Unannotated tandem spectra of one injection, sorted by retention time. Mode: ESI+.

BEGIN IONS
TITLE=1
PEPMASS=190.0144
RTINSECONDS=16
102.038 39
112.881 27
112.896 40
114.877 30
116.874 27
120.116 51
122.909 56
125.968 100
127.981 37
128.011 34
129.999 43
130.970 29
143.976 32
144.976 38
145.962 32
149.000 26
149.942 32
158.068 38
159.973 31
173.056 31
173.999 29
188.038 23
END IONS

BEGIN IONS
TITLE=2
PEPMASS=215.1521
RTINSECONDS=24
106.080 59
125.987 48
128.982 55
140.004 95
142.041 47
144.088 30
148.042 40
158.054 29
170.042 67
171.081 66
174.990 100
177.086 69
181.057 49
185.028 93
193.011 47
195.013 70
195.068 71
198.143 53
205.117 67
206.036 60
213.091 66
213.111 69
END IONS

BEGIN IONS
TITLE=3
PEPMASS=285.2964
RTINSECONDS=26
125.019 54
136.074 66
137.025 56
143.108 67
156.082 75
170.060 71
177.057 59
182.950 74
185.155 97
185.182 79
195.063 100
210.895 64
212.145 82
225.064 82
226.739 87
248.250 59
251.200 51
257.248 62
260.106 51
265.254 93
266.084 52
266.143 69
END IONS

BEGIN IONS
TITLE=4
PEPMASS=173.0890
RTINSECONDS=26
95.053 39
103.078 62
105.071 66
112.008 62
112.077 57
113.967 74
114.094 35
116.071 51
126.949 15
129.061 76
129.104 51
136.018 53
139.050 58
157.090 59
158.091 62
160.037 74
160.100 32
171.102 100
END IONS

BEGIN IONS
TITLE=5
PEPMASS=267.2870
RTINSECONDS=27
167.042 77
195.016 100
197.027 46
209.115 47
215.124 96
220.132 72
224.065 72
226.930 53
227.038 65
233.188 88
233.230 67
249.110 84
251.203 72
252.878 100
253.137 79
257.076 93
265.147 74
265.179 53
265.263 74
END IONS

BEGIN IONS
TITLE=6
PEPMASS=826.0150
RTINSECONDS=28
153.884 58
230.056 65
291.076 52
297.110 68
309.202 73
338.987 58
349.127 63
380.894 57
402.072 50
539.133 73
588.076 100
619.552 87
628.974 78
632.197 48
647.870 60
652.955 65
655.786 57
697.216 57
748.960 50
781.950 55
823.810 80
824.227 53
END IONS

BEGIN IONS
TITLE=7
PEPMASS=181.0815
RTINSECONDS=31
123.040 65
136.081 52
138.064 73
139.033 57
145.934 100
145.960 60
161.000 48
163.063 67
165.096 46
166.046 44
177.154 8
END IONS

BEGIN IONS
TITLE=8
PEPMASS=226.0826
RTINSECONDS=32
87.898 59
111.045 56
115.100 48
138.989 70
141.052 66
141.989 48
143.959 55
151.037 89
152.942 56
157.964 55
165.060 54
166.095 60
180.107 71
182.068 100
182.968 49
186.957 62
193.100 52
197.050 69
206.082 59
208.929 51
209.186 49
224.094 57
END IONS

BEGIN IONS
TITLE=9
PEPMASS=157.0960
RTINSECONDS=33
104.019 76
110.083 82
110.976 74
111.951 53
112.029 100
112.052 26
140.080 73
141.054 52
141.094 50
141.956 64
146.061 65
155.036 68
155.078 64
155.101 77
END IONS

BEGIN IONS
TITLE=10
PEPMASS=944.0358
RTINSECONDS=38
162.996 70
249.145 73
322.832 48
328.698 25
328.781 45
333.136 34
478.835 56
571.940 38
583.308 9
603.166 47
604.859 100
625.988 50
706.886 44
713.622 52
728.762 41
750.486 42
767.923 45
826.948 19
831.378 48
856.934 47
942.271 33
944.050 41
END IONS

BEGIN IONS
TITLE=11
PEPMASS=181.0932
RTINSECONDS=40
97.968 95
110.068 57
111.056 71
121.983 100
123.040 68
128.982 70
138.061 84
139.090 71
151.989 100
159.961 80
162.006 68
163.021 82
163.059 80
178.958 29
181.094 84
END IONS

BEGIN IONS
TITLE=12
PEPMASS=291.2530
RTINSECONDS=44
118.084 34
125.886 40
140.108 41
142.122 99
160.131 45
161.134 48
162.077 60
182.979 34
195.931 43
217.154 37
218.149 36
219.067 17
232.004 48
246.997 47
249.041 30
273.218 100
275.255 43
277.179 38
289.100 32
END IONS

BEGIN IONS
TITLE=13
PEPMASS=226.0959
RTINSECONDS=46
75.979 70
85.093 57
93.899 82
105.067 75
107.086 84
108.032 71
113.969 68
117.937 73
124.866 71
126.906 30
144.005 73
151.036 57
157.994 86
181.052 100
183.117 84
184.806 82
216.940 82
END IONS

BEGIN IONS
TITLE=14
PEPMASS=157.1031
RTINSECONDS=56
98.061 57
110.070 100
112.029 68
120.028 45
125.097 37
138.057 49
139.109 49
141.962 44
END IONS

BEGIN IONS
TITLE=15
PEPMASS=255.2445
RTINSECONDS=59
145.122 72
166.079 93
181.167 100
196.949 85
212.946 50
220.215 78
235.140 74
237.217 87
238.948 63
239.161 81
END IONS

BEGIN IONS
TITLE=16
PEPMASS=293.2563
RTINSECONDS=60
98.098 34
109.103 24
135.082 24
139.038 22
142.122 21
160.132 100
161.058 30
162.135 16
165.060 26
183.087 19
205.077 7
236.001 16
247.010 14
249.085 31
273.227 28
277.116 22
END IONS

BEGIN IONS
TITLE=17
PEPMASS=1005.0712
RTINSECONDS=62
137.055 41
175.121 37
183.105 54
209.080 41
528.904 35
637.968 37
665.734 15
695.497 30
707.033 41
741.922 40
809.437 33
829.736 17
842.678 27
843.452 48
845.835 26
879.017 6
943.998 100
944.996 41
948.005 5
END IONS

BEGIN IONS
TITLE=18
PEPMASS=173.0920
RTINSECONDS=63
99.926 7
109.062 63
111.985 59
125.987 46
139.062 75
150.857 38
154.964 100
155.108 85
158.114 50
165.129 9
END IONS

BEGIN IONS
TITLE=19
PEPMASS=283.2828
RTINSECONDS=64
105.071 31
112.117 34
119.086 37
157.082 51
159.121 58
166.087 38
191.176 46
193.997 51
200.210 44
209.190 46
212.009 44
220.099 53
221.031 30
221.087 100
223.096 47
229.205 37
237.032 37
244.244 33
247.242 39
258.248 57
266.091 28
280.742 24
END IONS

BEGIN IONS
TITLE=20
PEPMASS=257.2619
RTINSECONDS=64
107.082 82
131.006 89
131.115 71
154.969 57
179.107 63
188.996 100
197.998 80
209.159 11
219.212 89
225.111 66
237.121 68
238.220 55
255.228 63
END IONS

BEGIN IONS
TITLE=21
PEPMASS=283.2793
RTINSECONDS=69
92.085 52
116.077 56
123.005 81
130.999 74
148.995 44
151.077 70
158.981 38
175.024 27
191.981 47
202.991 48
203.028 58
219.206 100
227.167 53
245.121 60
247.238 49
265.218 64
265.255 100
266.003 32
281.083 82
281.106 41
281.266 63
END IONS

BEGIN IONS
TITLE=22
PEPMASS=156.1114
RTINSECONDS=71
93.048 87
108.027 85
110.076 73
111.075 65
112.025 100
139.073 72
154.056 68
END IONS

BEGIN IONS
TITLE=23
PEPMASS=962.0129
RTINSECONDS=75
183.100 23
271.198 7
284.147 29
474.320 11
667.934 22
712.994 21
729.863 42
731.934 25
737.939 28
738.355 25
749.902 27
802.512 13
846.513 6
862.985 22
871.142 9
942.007 24
957.936 14
958.010 24
959.956 100
END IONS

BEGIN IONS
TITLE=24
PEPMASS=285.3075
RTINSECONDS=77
113.021 71
115.076 85
124.983 98
127.148 75
146.133 78
156.081 100
203.189 58
210.923 53
211.065 59
213.175 78
214.086 69
215.173 64
225.066 64
225.114 69
225.222 68
226.226 47
243.240 88
265.237 78
267.159 68
271.224 81
283.148 66
283.265 51
END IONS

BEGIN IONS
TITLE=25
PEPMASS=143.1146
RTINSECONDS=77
97.104 67
107.087 100
125.099 77
125.989 58
END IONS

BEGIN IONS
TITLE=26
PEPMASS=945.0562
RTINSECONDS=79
183.095 87
212.018 98
399.880 67
489.775 24
642.032 100
735.001 78
765.179 37
840.538 74
931.696 89
END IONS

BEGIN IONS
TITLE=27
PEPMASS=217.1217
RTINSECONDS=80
97.990 53
131.008 78
151.996 67
154.803 29
156.136 80
169.990 58
174.996 100
197.044 20
201.014 84
END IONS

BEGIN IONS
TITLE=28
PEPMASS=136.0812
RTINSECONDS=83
98.094 65
98.958 76
108.031 62
110.070 14
113.926 58
113.963 57
114.965 57
116.069 62
118.955 59
120.039 51
121.033 61
121.068 16
121.972 100
121.987 28
125.099 62
127.052 20
128.966 63
134.073 32
134.121 92
END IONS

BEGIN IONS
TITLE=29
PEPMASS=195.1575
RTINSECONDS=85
106.047 33
133.089 32
135.006 43
136.039 52
136.070 100
152.099 45
154.984 39
164.983 48
174.987 46
175.045 54
176.999 49
193.086 52
END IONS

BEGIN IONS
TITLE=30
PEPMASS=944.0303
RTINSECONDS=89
312.032 100
475.796 96
632.863 80
642.981 71
690.955 62
702.448 69
755.061 80
800.715 64
853.430 58
884.243 100
886.700 80
906.598 93
921.718 47
END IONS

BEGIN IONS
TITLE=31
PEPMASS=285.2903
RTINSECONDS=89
109.102 48
120.004 55
129.072 38
154.987 56
164.986 39
171.110 61
173.157 56
191.114 34
193.997 58
223.092 58
225.108 100
225.222 33
229.209 45
239.023 61
243.218 44
245.003 52
247.176 51
266.253 48
268.042 32
269.059 48
283.092 49
283.189 70
END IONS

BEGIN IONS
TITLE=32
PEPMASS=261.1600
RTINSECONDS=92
102.054 54
128.966 45
130.044 54
130.949 56
132.102 100
133.110 54
139.037 49
151.836 40
165.093 39
169.081 49
198.112 39
198.959 45
199.100 41
200.101 63
227.161 40
230.149 60
241.057 35
244.117 48
245.128 59
245.904 46
246.057 42
259.131 58
END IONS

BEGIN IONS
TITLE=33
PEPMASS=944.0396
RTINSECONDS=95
162.067 43
298.734 50
315.957 94
351.944 59
390.882 31
394.877 59
427.116 65
622.651 43
622.710 61
630.856 41
630.976 30
634.014 35
663.565 80
665.837 67
768.551 81
771.644 81
799.903 56
809.999 100
847.910 39
901.129 83
906.465 43
918.428 67
END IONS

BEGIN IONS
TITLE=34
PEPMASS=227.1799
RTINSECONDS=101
94.067 48
108.079 43
108.116 60
124.975 48
126.958 41
132.919 44
141.958 49
151.042 100
152.055 33
155.066 49
157.991 53
169.127 43
173.144 33
179.094 45
183.933 33
185.980 46
186.957 45
194.957 42
208.026 57
209.153 44
213.129 38
225.109 42
END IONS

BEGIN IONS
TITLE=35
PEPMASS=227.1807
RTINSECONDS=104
105.038 30
120.089 30
123.044 36
134.971 29
144.000 32
150.982 26
151.041 100
153.028 28
156.970 30
157.984 29
174.990 21
185.099 28
185.982 20
193.194 29
195.085 27
207.149 25
208.061 22
211.065 23
212.157 23
219.014 28
225.110 66
225.141 33
END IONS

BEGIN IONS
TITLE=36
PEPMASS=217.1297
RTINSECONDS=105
131.003 73
144.074 73
158.965 100
163.085 79
165.006 88
166.110 96
181.086 81
183.090 83
201.107 63
209.018 81
END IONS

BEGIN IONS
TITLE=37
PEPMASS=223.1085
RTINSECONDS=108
103.973 60
111.079 63
113.956 65
140.122 60
141.957 65
143.928 69
152.057 93
167.109 64
171.126 74
179.985 68
181.046 79
181.976 89
182.081 76
183.092 58
188.108 56
193.050 76
193.158 81
205.194 71
207.065 100
207.109 61
210.135 64
221.085 82
END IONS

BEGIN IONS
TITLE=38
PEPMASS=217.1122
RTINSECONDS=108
132.083 32
133.098 40
144.078 100
145.079 50
156.066 47
162.014 52
174.998 58
177.010 50
183.100 40
192.042 45
215.088 37
215.123 47
END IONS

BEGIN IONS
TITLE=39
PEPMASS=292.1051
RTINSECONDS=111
107.070 23
115.055 21
123.050 51
124.055 27
139.037 54
140.038 19
140.108 26
151.834 16
160.131 100
161.063 54
177.055 19
192.834 27
204.943 24
207.057 26
223.130 29
247.057 16
249.086 29
250.047 22
253.169 23
273.219 30
275.089 22
290.150 23
END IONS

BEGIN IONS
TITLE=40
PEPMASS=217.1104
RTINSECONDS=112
112.983 21
118.050 44
125.057 42
133.103 26
144.083 97
149.008 45
177.004 38
183.104 100
185.115 37
199.035 41
215.091 30
END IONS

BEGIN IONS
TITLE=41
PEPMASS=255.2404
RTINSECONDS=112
107.090 57
112.033 100
123.113 75
125.063 25
128.988 71
164.082 77
169.054 9
193.116 73
237.075 43
237.219 82
239.139 62
240.146 73
253.086 70
253.110 70
END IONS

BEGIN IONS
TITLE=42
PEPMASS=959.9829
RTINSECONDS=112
251.105 77
402.878 60
418.029 70
479.122 38
511.111 40
535.943 19
562.946 85
601.031 45
615.989 100
673.908 85
705.346 51
750.414 74
786.128 64
803.757 11
816.240 26
817.133 15
820.949 57
824.871 43
866.689 66
870.889 62
958.016 53
END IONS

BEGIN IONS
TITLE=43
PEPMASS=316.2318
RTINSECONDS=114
146.049 76
153.048 94
208.805 61
211.071 67
226.157 63
229.154 76
251.001 57
253.086 51
256.253 67
270.105 57
271.051 67
279.230 63
298.201 100
END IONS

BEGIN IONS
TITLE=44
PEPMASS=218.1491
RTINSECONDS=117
97.066 42
114.959 40
127.077 41
131.006 50
144.080 100
145.084 38
145.182 12
150.982 34
173.105 44
175.989 36
183.107 94
194.943 49
198.155 40
199.100 45
199.130 37
201.108 51
203.019 47
208.141 55
END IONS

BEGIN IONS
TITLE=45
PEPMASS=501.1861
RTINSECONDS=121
90.117 67
147.075 52
185.080 52
187.086 53
215.036 63
225.105 55
260.029 45
275.981 56
278.978 50
358.998 8
384.015 33
395.973 100
397.841 23
399.828 27
413.266 53
464.044 70
485.810 56
486.139 72
487.021 28
487.232 37
END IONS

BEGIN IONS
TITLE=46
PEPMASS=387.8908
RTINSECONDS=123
118.086 64
127.088 73
149.025 51
175.035 71
199.139 59
200.075 60
202.167 79
217.089 63
225.043 60
252.150 55
253.125 63
256.278 53
293.144 49
298.030 49
311.136 60
313.105 56
327.086 57
335.053 76
341.189 48
380.812 100
386.057 52
386.186 65
END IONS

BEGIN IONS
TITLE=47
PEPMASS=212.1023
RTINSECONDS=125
113.030 82
114.016 67
117.068 71
123.042 67
125.967 91
125.984 95
150.035 100
151.098 65
156.051 73
190.045 73
192.133 55
193.072 78
194.069 91
195.102 64
195.125 96
END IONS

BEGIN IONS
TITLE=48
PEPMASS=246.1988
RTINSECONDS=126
115.038 16
119.083 97
122.958 93
135.085 76
141.097 90
151.002 72
165.024 33
185.085 97
192.139 55
206.056 24
208.087 53
209.081 100
216.012 76
218.973 57
227.164 88
230.083 55
244.159 81
244.238 84
END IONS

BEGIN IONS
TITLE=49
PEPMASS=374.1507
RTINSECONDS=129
117.053 62
123.119 85
133.096 63
241.960 100
244.044 60
262.999 65
279.018 83
281.092 93
303.094 67
307.249 53
313.140 22
315.964 90
319.049 90
329.390 48
329.968 18
342.197 48
353.128 92
372.185 67
END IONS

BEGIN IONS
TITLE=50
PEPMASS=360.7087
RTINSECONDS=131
116.039 42
129.099 40
129.974 41
157.065 42
167.076 50
181.056 91
188.072 41
195.085 42
201.146 49
227.077 43
253.093 44
299.257 58
303.143 63
316.118 40
341.230 42
343.089 45
344.159 41
345.131 100
351.123 56
351.948 59
356.183 53
356.957 75
END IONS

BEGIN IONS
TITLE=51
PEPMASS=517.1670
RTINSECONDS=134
144.077 57
160.967 57
170.026 57
185.131 78
197.114 58
210.092 88
221.028 58
231.074 75
281.103 75
281.159 100
297.992 69
299.140 84
311.175 82
367.044 69
369.094 69
386.460 87
405.146 60
410.016 61
419.116 88
427.172 61
486.196 61
515.279 78
END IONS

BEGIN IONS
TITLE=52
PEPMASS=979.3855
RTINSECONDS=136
163.047 16
199.106 14
207.080 13
272.922 16
302.281 11
351.138 18
353.189 14
369.775 11
391.193 12
449.128 11
450.986 16
459.828 15
477.047 17
501.155 100
501.202 27
502.160 30
503.167 21
521.976 18
802.405 11
823.159 14
838.013 13
946.369 11
END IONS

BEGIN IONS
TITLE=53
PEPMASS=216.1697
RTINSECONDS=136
106.080 52
109.064 38
114.064 76
135.080 71
142.082 56
155.113 53
155.974 59
157.062 59
163.080 100
168.081 33
172.982 82
175.090 62
176.930 85
179.012 65
181.086 76
183.101 76
197.075 65
200.098 65
207.083 65
214.089 68
END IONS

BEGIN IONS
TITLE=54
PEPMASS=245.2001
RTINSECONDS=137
121.068 44
127.039 49
132.104 36
135.078 38
137.053 38
153.095 98
158.099 48
169.137 42
171.063 42
181.065 40
189.040 52
191.099 42
197.132 58
198.126 50
199.176 48
209.072 37
209.118 39
211.130 38
212.133 39
229.121 49
243.121 100
243.236 39
END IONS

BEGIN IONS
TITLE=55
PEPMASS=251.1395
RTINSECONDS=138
104.947 73
110.980 100
121.033 62
150.935 31
159.054 69
166.010 62
170.208 95
187.064 60
191.070 82
197.117 64
201.875 71
204.144 11
207.114 80
215.132 75
215.252 31
216.811 73
217.016 75
217.107 80
226.134 80
229.993 60
232.993 84
233.118 58
END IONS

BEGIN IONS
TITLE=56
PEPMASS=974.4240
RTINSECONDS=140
123.122 27
227.095 20
236.071 36
282.135 30
311.098 22
345.215 33
354.027 25
441.180 30
481.041 26
494.145 27
496.206 21
497.202 26
498.867 23
499.156 24
501.157 100
503.161 25
528.992 30
555.009 26
588.124 20
658.239 26
681.317 20
972.076 24
END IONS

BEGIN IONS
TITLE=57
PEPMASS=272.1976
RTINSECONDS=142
129.059 100
131.951 32
156.972 73
172.987 98
182.006 72
193.081 63
197.069 18
209.035 93
212.099 70
213.109 62
215.147 73
217.128 53
230.878 45
234.228 63
237.112 67
253.144 62
258.181 67
270.292 77
END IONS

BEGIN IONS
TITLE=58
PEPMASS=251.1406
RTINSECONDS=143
110.037 47
135.011 87
149.037 100
151.854 94
155.081 58
175.148 72
184.055 94
201.082 19
203.067 77
204.998 77
207.006 55
207.117 48
208.092 78
218.129 55
235.143 67
249.113 58
249.223 61
249.311 55
END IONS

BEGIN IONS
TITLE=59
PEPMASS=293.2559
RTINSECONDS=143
99.075 18
120.082 37
140.042 54
160.129 100
166.087 52
172.140 48
178.964 31
179.070 28
184.147 40
190.235 51
195.066 48
203.053 53
203.187 48
207.074 60
221.096 35
226.966 30
231.880 51
233.075 40
238.118 35
251.140 39
255.228 51
291.113 40
END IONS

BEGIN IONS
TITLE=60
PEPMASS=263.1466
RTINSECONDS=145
92.950 70
105.065 36
119.051 65
121.027 70
121.096 86
140.103 70
152.030 74
157.856 38
165.134 76
172.924 52
186.074 44
186.982 62
188.100 79
237.066 92
241.081 100
243.131 48
244.082 68
245.134 64
245.156 79
247.191 17
251.149 30
260.045 53
END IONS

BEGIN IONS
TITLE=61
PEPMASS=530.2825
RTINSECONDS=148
102.058 48
129.102 41
136.075 100
147.049 51
171.861 39
181.054 55
183.074 54
247.098 50
252.078 45
263.972 47
282.131 41
299.220 55
319.227 55
423.139 41
458.143 38
467.153 39
480.465 64
520.680 43
523.768 51
524.579 47
527.158 42
528.310 55
END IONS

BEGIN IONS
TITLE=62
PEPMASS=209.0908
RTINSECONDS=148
110.077 74
119.088 48
121.972 47
149.056 62
168.083 74
180.084 100
191.965 90
207.137 79
END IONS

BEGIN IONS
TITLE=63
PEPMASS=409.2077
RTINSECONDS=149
108.081 59
120.080 58
124.044 64
125.075 57
155.024 62
162.904 49
165.058 65
183.087 48
189.065 48
249.159 58
254.107 53
268.083 100
276.991 51
278.161 48
305.101 57
319.103 48
361.120 54
386.386 52
399.204 54
405.143 57
407.172 49
407.288 59
END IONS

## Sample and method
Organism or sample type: Homo sapiens
Instrument: maXis
Run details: clinical group: healthy; extract: ethanol-water (1:1); method: electrospray ionization (positive), C18 reverse phase, maXis Impact; material: skin swab
Project: 3D molecular analysis of skin surface -man -Woman. MS/MS Data
